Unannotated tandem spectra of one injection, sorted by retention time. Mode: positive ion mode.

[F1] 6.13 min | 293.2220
102.0972 175
133.1101 130
142.1289 180
155.1439 210
160.0299 240
160.1355 999
161.1369 425
165.0938 160
173.0418 240
224.0309 130
230.7856 270
237.1163 370
273.2190 350
277.2112 175
288.9523 85
291.1959 225

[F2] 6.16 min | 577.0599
149.0234 586
193.0514 999
254.1550 672
261.1886 482
267.1494 809
277.0987 586
321.2779 482
321.9380 517
335.1861 879
341.0600 982
420.1938 654
433.2822 500
440.3608 844
461.1202 586
465.2573 534
476.2454 586
485.1895 758
492.1884 723
516.9909 620
531.1354 879
561.3306 568
575.3538 758

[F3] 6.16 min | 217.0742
114.0919 584
125.1003 999
136.0325 622
143.1224 962
174.9870 754
176.9907 773
191.0164 679
198.1499 924

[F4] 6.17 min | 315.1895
134.0255 841
135.0017 613
181.9758 771
232.7518 210
243.3000 718
257.1777 648
264.0943 683
271.0240 666
274.0035 929
277.2199 823
287.0781 788
298.3227 999
313.1758 368
315.1880 771

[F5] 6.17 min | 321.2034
105.0783 866
161.1395 999
170.0811 100
235.0435 650
245.1535 500
254.9391 632
277.9042 533
279.1329 550
281.2548 533
283.2506 866
288.1006 450
296.8980 566
304.9200 632
319.0738 682
319.1482 666
319.2237 799
319.2871 816
319.3795 600

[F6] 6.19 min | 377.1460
173.1231 216
213.7830 93
215.0913 263
215.2110 269
255.2348 76
297.2415 999
297.9619 76
298.2421 240
300.0506 146
311.0560 88
311.9832 280
318.9743 169
325.2063 216
329.2054 169
335.1643 222
339.2973 123
340.1739 181
374.3928 222
375.2288 240
375.3291 216

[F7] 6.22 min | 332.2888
104.0731 562
109.1081 403
111.1168 411
119.0907 898
146.9832 445
149.0677 302
199.9382 319
207.1432 311
212.2378 302
237.2574 260
271.2238 319
277.2046 285
289.0504 369
291.0873 243
291.2333 227
294.3148 319
300.2711 252
304.9512 260
312.3233 604
313.3326 395
314.2683 160
330.3339 999

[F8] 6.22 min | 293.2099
95.0435 162
119.0872 115
137.8511 123
139.8701 115
142.1242 94
156.9486 137
160.1347 999
161.1353 94
161.9336 58
188.1340 177
190.0275 115
235.1620 155
241.1939 159
246.9983 130
273.1838 72
273.2132 133
277.2149 137
278.2426 112
291.1482 133
291.2095 159
293.2130 162

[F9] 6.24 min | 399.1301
126.0569 186
129.0820 178
163.0725 158
231.9146 162
269.2512 138
278.2790 186
283.2633 999
283.3175 206
284.2695 222
286.0303 174
290.2866 170
319.2798 170
323.1351 138
332.9454 162
335.1895 154
339.1724 174
361.9341 170
376.9342 166
379.3063 142
384.7047 150
390.0312 206
397.2681 138

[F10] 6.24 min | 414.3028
112.0058 408
113.0739 774
125.1515 563
164.1594 478
199.0556 113
214.0273 436
225.0358 183
244.9010 520
277.2178 338
281.1512 704
293.2028 239
351.9749 422
369.9317 633
371.1625 999
372.1661 605
373.1691 577
382.4209 84
394.1883 464
395.1925 633
397.2959 380
399.2339 478
412.2405 478

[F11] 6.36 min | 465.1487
176.0228 168
236.1274 143
276.9791 131
279.2224 143
320.1976 146
325.0802 149
339.1282 121
365.1489 202
383.1434 168
385.2921 999
386.2955 392
401.1711 140
406.1712 140
423.1612 149
424.1888 159
429.2895 125
442.1721 143
442.1996 193
446.3016 152
458.1673 125
462.3040 140
463.2945 302

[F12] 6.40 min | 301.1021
200.1548 540
203.0934 459
218.2075 693
235.2477 510
243.8402 204
245.0755 999
257.1392 408
258.2495 897
261.1434 551
268.0085 500
272.2997 122
285.1671 428
299.1812 510
299.1942 357
299.2019 448
299.2339 448

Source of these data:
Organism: Homo sapiens
Instrument: maXis
This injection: clinical group: healthy; extract: ethanol-water (1:1); material: skin swab; method: electrospray ionization (positive), C18 reverse phase, maXis Impact
Title: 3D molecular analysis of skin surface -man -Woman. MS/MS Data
